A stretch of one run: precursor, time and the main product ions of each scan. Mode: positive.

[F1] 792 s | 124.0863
peakList:
  115.964: 2
  124.086: 100

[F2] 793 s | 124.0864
peakList:
  115.963: 1
  124.087: 100

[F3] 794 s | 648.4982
peakList:
  93.884: 12
  123.119: 11
  185.140: 10
  191.107: 18
  248.129: 18
  336.164: 13
  349.169: 37
  364.190: 11
  497.340: 14
  572.423: 22
  600.429: 12
  609.489: 11
  615.467: 60
  616.471: 20
  626.066: 12
  630.491: 100
  631.493: 42
  632.496: 19
  633.520: 20
  645.424: 11
  646.462: 12
  646.526: 78

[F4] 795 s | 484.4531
peakList:
  151.000: 3
  164.118: 3
  175.149: 4
  177.133: 3
  179.033: 4
  191.187: 4
  228.889: 4
  260.124: 3
  260.969: 4
  267.097: 5
  304.748: 5
  313.279: 4
  347.028: 4
  420.975: 3
  434.249: 3
  466.422: 4
  468.432: 5
  481.457: 8
  481.949: 4
  482.196: 4
  482.435: 23
  484.455: 100

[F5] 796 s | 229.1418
peakList:
  90.974: 4
  101.969: 5
  119.974: 3
  142.915: 3
  142.990: 3
  145.934: 3
  145.955: 4
  163.957: 5
  181.978: 3
  184.888: 6
  186.976: 10
  187.118: 2
  187.986: 2
  188.978: 4
  204.100: 4
  211.124: 5
  229.142: 100

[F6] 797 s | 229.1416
peakList:
  90.974: 6
  119.973: 11
  126.086: 7
  130.090: 5
  142.997: 5
  145.953: 10
  160.132: 5
  163.923: 8
  163.966: 7
  175.097: 10
  182.894: 15
  184.892: 5
  186.947: 6
  186.984: 8
  187.988: 11
  188.115: 6
  189.126: 10
  190.123: 4
  204.096: 7
  213.127: 4
  214.134: 8
  229.142: 100

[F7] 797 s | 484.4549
peakList:
  109.065: 2
  119.973: 2
  151.148: 4
  184.888: 2
  185.071: 2
  189.161: 2
  190.013: 2
  199.144: 1
  201.169: 1
  209.000: 1
  223.032: 2
  227.156: 2
  255.113: 2
  302.011: 3
  349.307: 2
  426.279: 2
  436.802: 3
  465.417: 2
  467.422: 4
  481.214: 2
  482.439: 8
  484.453: 100

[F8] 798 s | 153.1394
peakList:
  95.058: 2
  153.141: 100

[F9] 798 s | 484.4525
peakList:
  121.102: 3
  123.081: 2
  145.102: 4
  171.114: 2
  173.030: 3
  175.151: 3
  179.181: 2
  184.073: 3
  213.017: 2
  215.069: 2
  280.898: 3
  286.227: 2
  310.303: 3
  317.893: 3
  327.051: 3
  385.363: 3
  444.728: 5
  467.420: 8
  468.430: 6
  481.451: 2
  482.448: 5
  484.451: 100

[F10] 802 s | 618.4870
peakList:
  137.061: 4
  149.097: 8
  172.076: 9
  173.084: 4
  188.108: 9
  201.115: 36
  202.117: 14
  216.138: 100
  217.146: 50
  263.161: 4
  362.177: 7
  416.359: 4
  603.466: 5
  615.531: 22
  615.580: 12
  616.471: 75
  616.588: 9
  618.487: 73

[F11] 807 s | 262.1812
peakList:
  123.063: 13
  161.095: 10
  164.070: 9
  202.876: 7
  210.883: 12
  230.867: 13
  240.000: 12
  252.839: 9
  262.182: 100

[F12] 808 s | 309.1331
peakList:
  82.943: 28
  90.975: 100
  125.130: 32
  128.984: 34
  147.120: 30
  149.014: 36
  151.010: 47
  159.116: 40
  174.050: 49
  183.073: 40
  202.188: 28
  202.836: 38
  225.055: 49
  239.129: 55
  246.023: 49
  264.804: 47
  288.108: 43
  307.159: 34
  307.250: 43

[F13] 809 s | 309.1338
peakList:
  90.977: 10
  98.983: 7
  107.964: 12
  140.066: 6
  184.878: 9
  207.176: 9
  215.076: 8
  226.953: 13
  238.911: 10
  244.219: 7
  263.237: 6
  274.090: 9
  288.112: 8
  307.083: 8
  307.263: 21
  309.131: 100

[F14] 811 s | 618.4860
peakList:
  149.095: 7
  150.102: 7
  173.080: 9
  188.107: 7
  201.117: 32
  202.123: 22
  216.138: 68
  217.106: 7
  217.147: 53
  335.154: 7
  362.183: 10
  363.173: 8
  405.234: 7
  428.367: 7
  534.453: 7
  562.421: 6
  602.460: 9
  615.454: 7
  615.574: 51
  616.475: 100
  616.578: 25
  618.484: 36

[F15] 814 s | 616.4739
peakList:
  145.091: 9
  149.096: 14
  173.085: 11
  186.093: 12
  188.113: 17
  201.117: 20
  202.121: 17
  216.138: 45
  217.147: 42
  218.148: 8
  263.150: 12
  311.286: 9
  337.165: 9
  362.185: 8
  390.210: 11
  460.281: 12
  602.468: 8
  604.469: 20
  614.427: 9
  614.565: 14
  614.589: 16
  616.474: 100

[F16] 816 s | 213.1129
peakList:
  87.054: 8
  111.038: 7
  130.086: 21
  131.089: 9
  188.988: 7
  196.087: 9
  213.110: 100

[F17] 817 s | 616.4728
peakList:
  90.977: 5
  149.092: 4
  173.084: 5
  188.110: 12
  192.183: 4
  201.116: 14
  202.121: 9
  216.140: 22
  217.147: 15
  229.135: 5
  233.153: 4
  305.244: 4
  311.301: 4
  328.334: 5
  348.149: 4
  530.367: 5
  548.523: 4
  604.461: 12
  605.468: 7
  613.570: 6
  614.536: 6
  616.473: 100

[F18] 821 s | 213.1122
peakList:
  98.108: 16
  130.085: 28
  173.072: 12
  213.112: 100

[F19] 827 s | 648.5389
peakList:
  187.096: 4
  216.141: 10
  230.160: 8
  350.175: 4
  362.177: 5
  391.288: 4
  411.309: 5
  585.482: 4
  586.405: 4
  588.475: 4
  604.425: 4
  604.500: 4
  605.473: 4
  608.996: 4
  630.496: 8
  631.478: 5
  632.500: 36
  633.508: 19
  634.519: 8
  645.486: 6
  646.486: 5
  648.536: 100

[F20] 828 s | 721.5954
peakList:
  135.078: 2
  164.006: 2
  208.043: 2
  215.151: 3
  245.238: 3
  257.211: 3
  273.188: 4
  345.238: 3
  365.201: 2
  405.012: 2
  422.935: 3
  429.270: 2
  563.384: 2
  656.970: 2
  661.582: 4
  717.969: 2
  718.040: 3
  718.569: 3
  719.089: 3
  719.597: 4
  720.059: 2
  721.599: 100

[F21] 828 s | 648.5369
peakList:
  167.037: 3
  174.088: 6
  187.133: 3
  202.129: 3
  216.137: 6
  217.145: 9
  349.167: 4
  364.194: 4
  510.889: 4
  575.465: 6
  604.474: 13
  605.476: 4
  615.465: 5
  616.480: 3
  630.494: 6
  631.502: 7
  632.504: 49
  633.506: 9
  645.533: 5
  645.578: 6
  646.554: 5
  648.538: 100

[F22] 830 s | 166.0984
peakList:
  80.945: 14
  83.057: 30
  120.084: 19
  124.085: 55
  125.080: 9
  141.068: 8
  166.101: 100

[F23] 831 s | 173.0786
peakList:
  130.064: 6
  145.078: 6
  151.932: 5
  173.078: 100

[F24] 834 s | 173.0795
peakList:
  130.056: 8
  158.080: 9
  173.080: 100

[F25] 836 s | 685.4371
peakList:
  81.068: 5
  136.048: 7
  207.170: 5
  264.267: 8
  270.282: 8
  282.284: 34
  298.210: 7
  300.292: 9
  431.267: 6
  445.277: 6
  476.277: 6
  557.449: 7
  648.382: 7
  664.627: 20
  665.638: 9
  681.710: 6
  682.414: 5
  682.481: 8
  682.637: 30
  683.528: 9
  683.630: 11
  685.441: 100

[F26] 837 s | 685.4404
peakList:
  264.267: 9
  270.268: 5
  282.274: 17
  288.195: 6
  383.143: 5
  405.370: 4
  447.119: 6
  454.396: 4
  493.018: 5
  494.782: 8
  637.514: 4
  662.577: 5
  664.613: 10
  664.975: 4
  665.625: 10
  671.453: 5
  682.489: 5
  682.580: 12
  682.636: 33
  683.542: 7
  683.632: 14
  685.436: 100

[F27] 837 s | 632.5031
peakList:
  145.084: 9
  186.097: 13
  201.117: 39
  202.129: 13
  216.135: 37
  217.146: 16
  251.262: 8
  265.118: 9
  277.213: 9
  306.149: 9
  310.146: 9
  338.171: 9
  349.177: 12
  366.213: 17
  415.357: 10
  615.467: 13
  616.455: 12
  618.475: 11
  629.487: 9
  629.577: 9
  630.505: 10
  632.503: 100

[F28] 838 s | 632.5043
peakList:
  151.073: 18
  151.147: 11
  164.930: 9
  173.079: 11
  173.135: 15
  188.106: 16
  189.110: 9
  201.116: 26
  202.123: 29
  216.142: 88
  217.147: 16
  226.952: 11
  241.097: 9
  311.146: 14
  323.919: 12
  324.155: 13
  349.185: 10
  415.364: 41
  616.476: 12
  629.433: 10
  630.495: 35
  632.506: 100

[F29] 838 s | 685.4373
peakList:
  133.090: 5
  179.160: 8
  264.277: 15
  265.256: 6
  282.219: 5
  282.281: 10
  305.983: 6
  549.288: 5
  583.406: 5
  598.511: 8
  609.402: 5
  610.622: 6
  619.377: 7
  664.624: 13
  666.474: 6
  681.676: 6
  681.812: 7
  681.958: 7
  682.539: 8
  682.637: 22
  683.575: 15
  685.437: 100

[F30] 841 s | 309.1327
peakList:
  80.945: 7
  82.939: 14
  107.967: 13
  148.091: 8
  161.130: 4
  184.892: 11
  268.057: 6
  275.084: 6
  307.148: 5
  309.132: 100

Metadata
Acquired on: maXis
Run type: blank
Method: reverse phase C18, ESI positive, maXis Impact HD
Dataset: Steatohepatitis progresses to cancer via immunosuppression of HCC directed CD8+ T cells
